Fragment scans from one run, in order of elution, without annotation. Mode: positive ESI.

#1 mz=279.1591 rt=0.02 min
149.0233 <100>
235.0273 <5>
260.9279 <5>

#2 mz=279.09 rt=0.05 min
57.0705 <5>
61.0487 <4>
71.0862 <7>
149.0234 <100>
279.0930 <20>

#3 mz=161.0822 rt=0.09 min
54.0344 <7>
68.0501 <34>
92.0499 <7>
93.0452 <66>
95.0607 <12>
96.0445 <10>
105.0703 <12>
119.0603 <7>
120.0559 <69>
121.0633 <29>
134.0712 <12>
161.0822 <100>

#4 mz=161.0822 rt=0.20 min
54.0345 <7>
68.0500 <34>
92.0499 <8>
93.0453 <57>
95.0608 <14>
96.0448 <26>
119.0606 <14>
120.0559 <64>
121.0635 <25>
134.0720 <22>
136.0498 <7>
161.0822 <100>

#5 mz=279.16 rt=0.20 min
57.0704 <5>
71.0861 <5>
149.0233 <100>
219.0566 <6>

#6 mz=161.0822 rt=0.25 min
54.0345 <10>
68.0500 <37>
69.0456 <9>
89.0803 <6>
93.0452 <59>
95.0607 <35>
96.0447 <12>
108.0567 <8>
119.0608 <15>
120.0560 <73>
121.0633 <15>
134.0717 <21>
144.0566 <6>
161.0823 <100>

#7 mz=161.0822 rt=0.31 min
54.0346 <7>
68.0501 <37>
69.0452 <7>
71.0444 <6>
79.0296 <7>
92.0501 <8>
93.0453 <91>
95.0607 <26>
96.0447 <33>
108.0560 <7>
119.0606 <13>
120.0558 <91>
121.0633 <36>
133.1010 <8>
134.0709 <13>
161.0825 <100>

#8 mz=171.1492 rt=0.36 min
55.0550 <8>
72.0451 <81>
83.0861 <11>
89.0714 <100>
171.1492 <79>

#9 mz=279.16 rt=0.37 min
149.0234 <100>
150.0270 <5>
170.0692 <4>

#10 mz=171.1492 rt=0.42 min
72.0450 <79>
83.0862 <6>
89.0714 <100>
171.1492 <74>

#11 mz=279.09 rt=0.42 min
125.8704 <4>
149.0233 <100>
153.1126 <4>
246.2912 <4>
279.0935 <23>

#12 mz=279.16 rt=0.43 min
71.0859 <5>
149.0233 <100>
150.0269 <6>
255.3061 <5>

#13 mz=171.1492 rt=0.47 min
52.9094 <5>
72.0449 <81>
83.0861 <27>
89.0714 <92>
171.1492 <100>

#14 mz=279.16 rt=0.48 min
57.0707 <5>
63.8943 <61>
63.8979 <13>
71.0863 <5>
101.0208 <4>
149.0233 <100>

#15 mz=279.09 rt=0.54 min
50.0471 <4>
57.0706 <4>
149.0233 <100>
153.8374 <4>
279.0937 <31>

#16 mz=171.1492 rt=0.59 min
72.0451 <70>
83.0861 <20>
89.0713 <100>
171.1494 <76>

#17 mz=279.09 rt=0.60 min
57.0707 <6>
71.0862 <5>
136.1549 <4>
139.9948 <4>
149.0233 <100>
279.0924 <24>

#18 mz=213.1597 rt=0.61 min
56.5227 <5>
63.8964 <100>
72.3554 <4>
88.0761 <60>
96.7745 <16>
98.2129 <5>
98.6150 <5>
114.6292 <5>
137.9895 <5>
164.6249 <4>

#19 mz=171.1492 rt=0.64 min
72.0450 <60>
83.0860 <14>
89.0714 <100>
171.1492 <72>

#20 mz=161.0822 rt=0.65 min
54.0345 <11>
56.9086 <6>
68.0500 <41>
69.0450 <7>
93.0451 <75>
95.0607 <11>
96.0449 <25>
119.0605 <24>
120.0557 <93>
121.0635 <34>
134.0708 <27>
161.0825 <100>

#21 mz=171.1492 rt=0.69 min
64.9666 <36>
72.0450 <74>
83.0860 <13>
89.0714 <100>
171.1495 <79>

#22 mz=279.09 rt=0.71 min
57.0707 <5>
71.0860 <5>
125.9815 <5>
149.0234 <100>
168.0011 <4>
219.0571 <6>
221.8047 <5>
231.7996 <4>
279.0930 <32>

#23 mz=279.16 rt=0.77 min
57.0705 <5>
71.0860 <4>
149.0233 <100>

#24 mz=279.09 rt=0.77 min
149.0235 <100>
174.9492 <4>
219.0579 <5>
279.0926 <24>

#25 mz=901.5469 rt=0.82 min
69.0705 <4>
471.2178 <3>
473.1924 <5>
499.2125 <26>
500.2112 <5>
501.2381 <4>
516.2149 <3>
517.2233 <25>
518.2268 <7>
527.2073 <6>
529.2233 <24>
530.2280 <4>
535.2344 <6>
545.2182 <100>
546.2212 <19>
555.2034 <9>
561.2109 <4>
562.2195 <4>
563.2287 <4>
573.2129 <28>
574.2157 <5>
605.2390 <12>

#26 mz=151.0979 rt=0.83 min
56.0501 <3>
67.0297 <28>
68.0266 <3>
68.0330 <16>
68.0501 <10>
69.0453 <16>
81.0451 <3>
82.0657 <4>
83.0608 <9>
84.0562 <6>
94.0653 <3>
97.0764 <5>
109.0766 <14>
110.0716 <50>
110.0835 <8>
111.0794 <77>
122.0712 <3>
124.0870 <16>
134.0713 <10>
135.0915 <3>
135.1041 <3>
151.0976 <100>

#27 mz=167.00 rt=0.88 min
61.0113 <29>
62.0192 <8>
62.9906 <8>
71.9299 <10>
72.9377 <7>
78.0139 <16>
79.0218 <48>
88.9530 <9>
90.9482 <12>
114.9865 <9>
115.9643 <11>
115.9839 <8>
116.9093 <14>
120.0810 <22>
134.9198 <81>
139.0003 <20>
141.0160 <16>
142.9669 <48>
143.9668 <15>
150.9510 <11>
152.9303 <21>
157.0110 <100>

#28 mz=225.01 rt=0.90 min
55.9351 <11>
61.0114 <16>
62.0192 <100>
63.0225 <4>
64.0150 <6>
71.9299 <17>
72.9376 <8>
87.9070 <4>
90.9482 <12>
105.9174 <5>
118.9251 <10>
134.9562 <7>
136.9351 <5>
137.0118 <23>
146.9959 <11>
150.9514 <8>
155.0220 <8>
155.9746 <5>
165.0067 <73>
166.0078 <7>
178.9462 <5>
183.0172 <9>

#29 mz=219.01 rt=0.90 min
61.0114 <25>
62.0190 <3>
63.0070 <5>
79.0217 <4>
90.9483 <2>
133.9592 <2>
134.9564 <45>
139.0003 <2>
140.9959 <5>
150.9512 <38>
152.9668 <20>
157.0110 <68>
158.0143 <13>
158.9542 <4>
159.0066 <100>
168.9618 <9>
174.9515 <5>
178.9460 <10>
192.9623 <53>
196.9568 <6>
200.9991 <8>
219.0097 <11>

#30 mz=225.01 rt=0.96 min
55.9352 <9>
61.0113 <14>
62.0192 <100>
63.0224 <5>
64.0148 <8>
71.9299 <17>
72.9377 <10>
90.9481 <13>
93.0703 <5>
105.9173 <6>
118.9251 <11>
134.9562 <7>
136.9354 <5>
137.0117 <31>
146.9961 <16>
150.9511 <8>
155.0226 <11>
155.9747 <5>
165.0067 <91>
166.0077 <8>
178.9460 <6>
183.0177 <10>

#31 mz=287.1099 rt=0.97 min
65.0984 <24>
79.0027 <6>
90.9863 <7>
125.8476 <6>
287.1099 <100>

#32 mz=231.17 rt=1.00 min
55.0549 <5>
83.0497 <2>
85.9801 <19>
96.0811 <3>
101.0600 <4>
114.0915 <100>
115.0948 <3>
131.1179 <18>
213.1596 <11>
214.1442 <5>

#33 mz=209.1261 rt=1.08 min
61.0112 <6>
62.0190 <2>
79.0217 <3>
81.0703 <9>
106.8598 <2>
134.9196 <8>
145.0673 <3>
146.9453 <2>
149.9434 <2>
152.9310 <2>
167.9173 <3>
167.9537 <8>
177.0173 <2>
184.9695 <8>
185.9274 <28>
185.9658 <11>
186.9276 <7>
190.9330 <3>
191.1435 <2>
203.9383 <58>
204.9365 <2>
209.1261 <100>

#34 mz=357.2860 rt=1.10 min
69.0700 <3>
96.0811 <14>
113.1075 <6>
114.0916 <95>
115.0949 <2>
131.1179 <35>
209.1647 <22>
210.1487 <2>
226.1911 <8>
227.1752 <100>
228.1589 <2>
228.1788 <6>
244.2018 <59>
245.2059 <4>
322.2483 <12>
339.2752 <14>
340.2589 <37>
341.2625 <2>
357.2858 <50>

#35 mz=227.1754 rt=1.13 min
66.0846 <1>
69.0704 <4>
79.0547 <2>
95.0498 <3>
96.0812 <26>
97.0651 <2>
99.0806 <2>
107.0859 <1>
113.1076 <5>
114.0916 <17>
115.0755 <2>
121.1011 <1>
127.0751 <1>
139.0089 <2>
148.9937 <1>
150.9508 <1>
153.0909 <2>
167.0038 <5>
181.0503 <1>
203.9383 <2>
209.1652 <10>
227.1754 <100>

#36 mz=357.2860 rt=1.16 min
61.0110 <2>
65.9176 <4>
96.0812 <18>
113.1077 <5>
114.0915 <99>
115.0945 <2>
131.1179 <35>
209.1649 <24>
226.1902 <9>
227.1751 <100>
228.1790 <7>
244.2018 <59>
245.2045 <5>
322.2468 <11>
339.2758 <15>
340.2595 <33>
357.2861 <48>

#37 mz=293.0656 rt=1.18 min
85.0289 <40>
159.0441 <79>
176.0467 <16>
187.0390 <73>
191.0340 <23>
191.0703 <22>
193.0496 <48>
195.0288 <34>
204.0418 <22>
205.0496 <36>
215.0339 <67>
216.0410 <22>
217.0496 <19>
219.0652 <100>
221.0445 <82>
232.0364 <21>
233.0444 <24>
243.0291 <18>
247.0602 <77>
263.0551 <43>
275.0549 <37>
293.0651 <28>

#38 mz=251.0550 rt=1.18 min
119.0494 <7>
145.0284 <5>
147.0441 <12>
149.0597 <5>
162.0310 <4>
163.0391 <3>
173.0235 <8>
175.0390 <20>
177.0547 <36>
190.0260 <7>
191.0339 <26>
192.0406 <4>
205.0495 <100>
206.0531 <7>
218.0212 <3>
219.0288 <33>
233.0444 <66>
234.0476 <5>
251.0548 <2>

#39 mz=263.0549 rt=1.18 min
55.0186 <7>
119.0494 <6>
147.0441 <20>
153.0545 <6>
161.0598 <9>
174.0314 <7>
175.0390 <33>
179.0702 <8>
180.0054 <8>
189.0547 <14>
192.0417 <9>
193.0496 <10>
195.0289 <100>
202.0261 <11>
207.0653 <15>
217.0496 <26>
220.0366 <12>
227.0339 <13>
230.0211 <19>
235.0602 <16>
245.0444 <40>
263.0549 <10>

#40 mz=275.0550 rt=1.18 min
55.0187 <8>
131.0494 <19>
159.0443 <100>
176.0470 <15>
177.0549 <14>
179.0343 <16>
187.0392 <80>
191.0705 <24>
201.0546 <10>
204.0419 <33>
205.0497 <48>
215.0341 <44>
216.0415 <23>
219.0654 <77>
229.0495 <22>
232.0370 <24>
233.0447 <54>
243.0289 <10>
247.0603 <47>
257.0447 <17>
260.0316 <37>
275.0553 <48>

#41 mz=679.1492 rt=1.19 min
51.0212 <3>
270.8428 <3>
304.3197 <3>
309.0471 <4>
321.0475 <3>
336.2936 <3>
351.0690 <100>
396.1326 <3>
554.7230 <3>
646.6378 <3>

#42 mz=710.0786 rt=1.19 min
209.0442 <6>
221.0445 <19>
233.0444 <7>
264.9808 <6>
266.9590 <10>
279.9671 <11>
280.9734 <7>
281.9822 <14>
287.9718 <13>
303.9668 <10>
305.9821 <8>
307.9610 <12>
315.9669 <12>
319.9595 <7>
321.9771 <91>
322.9848 <100>
333.9771 <37>
334.9848 <48>
339.9879 <9>
400.0091 <17>
401.0161 <9>
418.0194 <48>

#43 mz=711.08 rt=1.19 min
209.0446 <6>
221.0446 <11>
264.9787 <6>
266.9589 <7>
279.9661 <7>
280.9738 <8>
281.9817 <7>
282.9890 <7>
287.9713 <6>
307.9613 <12>
319.9612 <7>
321.9772 <40>
322.9847 <100>
323.9880 <11>
333.9769 <15>
334.9846 <51>
335.9883 <7>
352.9953 <6>
364.9946 <7>
401.0161 <8>
418.0197 <19>
455.9785 <6>

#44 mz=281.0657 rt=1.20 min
147.0444 <24>
153.0549 <15>
153.1001 <22>
175.0395 <60>
179.0345 <23>
179.0709 <13>
189.0553 <7>
192.0420 <10>
193.0502 <30>
195.0295 <16>
197.0451 <100>
198.0481 <7>
205.0500 <12>
207.0658 <45>
217.0504 <14>
219.0656 <9>
220.0370 <8>
221.0454 <11>
227.0343 <10>
235.0607 <49>
245.0452 <38>
263.0556 <35>

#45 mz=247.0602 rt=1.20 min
64.9850 <4>
131.0497 <23>
159.0445 <98>
160.0479 <6>
168.9177 <6>
176.0473 <20>
177.0551 <11>
179.0347 <7>
186.9282 <8>
187.0395 <100>
188.0438 <7>
191.0709 <26>
201.0549 <6>
204.0423 <40>
205.0497 <19>
215.0346 <70>
216.0391 <5>
219.0658 <98>
220.0691 <7>
229.0503 <14>
232.0373 <34>
247.0607 <57>

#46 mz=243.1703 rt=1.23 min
84.9602 <3>
85.0653 <41>
96.0813 <2>
113.0600 <29>
114.0916 <100>
115.0950 <4>
131.1180 <14>
208.1331 <3>

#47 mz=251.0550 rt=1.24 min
119.0493 <6>
145.0284 <3>
147.0438 <13>
149.0598 <3>
162.0308 <2>
164.0462 <2>
167.0344 <3>
173.0234 <8>
175.0387 <23>
177.0545 <41>
190.0266 <3>
191.0339 <27>
192.0405 <2>
205.0495 <100>
206.0534 <10>
219.0289 <36>
220.0327 <2>
233.0444 <74>
233.0670 <3>
234.0493 <5>

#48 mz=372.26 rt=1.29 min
89.0601 <100>
133.0863 <31>
223.8891 <6>
294.9556 <86>

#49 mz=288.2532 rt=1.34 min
62.0607 <11>
69.0704 <7>
85.0652 <3>
102.0916 <100>
103.0946 <3>
123.1171 <3>
128.1068 <4>
184.1694 <5>
202.1801 <20>
288.2531 <35>

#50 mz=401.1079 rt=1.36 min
59.0498 <28>
85.0289 <27>
87.0446 <14>
103.0393 <12>
133.0285 <8>
167.0337 <44>
177.0180 <20>
181.0130 <11>
183.0288 <16>
191.0337 <28>
195.0287 <100>
205.0495 <20>
207.0287 <18>
215.0341 <11>
219.0288 <40>
221.0444 <10>
233.0442 <33>
237.0392 <18>
243.0287 <8>
249.0393 <30>
261.0389 <27>
279.0498 <8>

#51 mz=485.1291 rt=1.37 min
64.9969 <19>
69.0342 <6>
83.0496 <18>
85.0289 <6>
93.0339 <5>
102.0919 <5>
111.0442 <22>
121.0285 <57>
139.0391 <14>
177.0181 <4>
181.0500 <18>
191.0340 <5>
194.0203 <3>
205.0494 <5>
209.0444 <100>
210.0474 <4>
221.0447 <4>
233.0442 <13>
247.0595 <6>
251.0540 <3>
270.2134 <3>
275.0547 <12>

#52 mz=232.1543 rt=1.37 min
55.0549 <6>
69.0705 <4>
96.0812 <5>
101.0600 <5>
114.0916 <100>
115.0757 <4>
115.0952 <3>
132.1019 <18>
214.1437 <27>
215.1468 <2>

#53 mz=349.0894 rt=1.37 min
85.1030 <3>
110.0911 <3>
185.0419 <100>
187.0360 <28>
349.0893 <7>

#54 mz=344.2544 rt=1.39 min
89.0601 <4>
96.0811 <5>
114.0916 <100>
115.0949 <3>
131.1179 <18>
214.1439 <3>
227.1754 <34>
228.1593 <13>
244.2019 <11>
326.2438 <15>
327.2262 <12>

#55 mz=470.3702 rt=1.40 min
96.0811 <21>
113.1076 <9>
114.0915 <100>
131.1180 <22>
209.1648 <47>
226.1912 <18>
227.1752 <93>
228.1594 <15>
228.1793 <6>
244.2018 <48>
322.2484 <35>
323.2560 <4>
339.2754 <15>
340.2588 <47>
341.2610 <4>
357.2857 <50>
358.2885 <8>
435.3319 <6>
452.3593 <19>
453.3433 <28>
454.3442 <5>
470.3700 <48>

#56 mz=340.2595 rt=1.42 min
69.0704 <14>
79.0549 <4>
96.0812 <76>
97.0652 <5>
113.1076 <32>
114.0916 <90>
115.0752 <3>
115.0951 <3>
132.1018 <2>
209.1648 <100>
210.1682 <7>
226.1914 <12>
227.1753 <49>
228.1594 <10>
228.1796 <3>
322.2488 <29>
323.2509 <2>
340.2593 <57>

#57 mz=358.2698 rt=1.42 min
69.0704 <3>
96.0812 <11>
113.1076 <3>
114.0916 <100>
115.0755 <2>
115.0950 <2>
131.1180 <5>
132.1020 <11>
209.1647 <11>
227.1752 <38>
228.1592 <63>
229.1627 <3>
245.1859 <28>
322.2482 <4>
340.2589 <13>
341.2430 <17>
358.2696 <19>

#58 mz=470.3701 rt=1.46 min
74.9104 <4>
96.0809 <20>
98.0795 <5>
113.1077 <5>
114.0915 <100>
131.1180 <17>
209.1649 <30>
226.1915 <25>
227.1753 <70>
228.1590 <7>
244.2011 <43>
322.2492 <27>
339.2745 <10>
340.2596 <45>
341.2591 <5>
357.2859 <59>
358.2870 <5>
452.3577 <18>
453.3450 <22>
470.3687 <44>

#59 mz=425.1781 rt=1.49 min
79.9772 <3>
242.2128 <3>
263.0891 <4>
283.9646 <3>
370.1060 <3>
410.0811 <11>
425.1788 <100>

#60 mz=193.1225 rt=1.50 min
61.0114 <24>
81.0703 <25>
83.0495 <19>
93.0702 <16>
105.0701 <17>
107.0857 <14>
109.0650 <68>
116.9298 <16>
119.0856 <47>
123.0805 <19>
133.1010 <17>
134.9399 <13>
135.0441 <22>
135.0805 <21>
137.0958 <22>
147.0804 <13>
147.1168 <33>
151.1116 <40>
160.0879 <24>
175.1117 <100>
188.9251 <21>
193.1222 <94>

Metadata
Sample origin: Euphorbiaceae
Mass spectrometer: Q-Exactive Plus
Preparation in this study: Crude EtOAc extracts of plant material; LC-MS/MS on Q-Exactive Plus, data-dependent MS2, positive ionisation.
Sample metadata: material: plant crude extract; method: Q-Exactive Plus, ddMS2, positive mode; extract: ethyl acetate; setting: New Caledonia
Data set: New Caledonian Euphorbiaceae part2
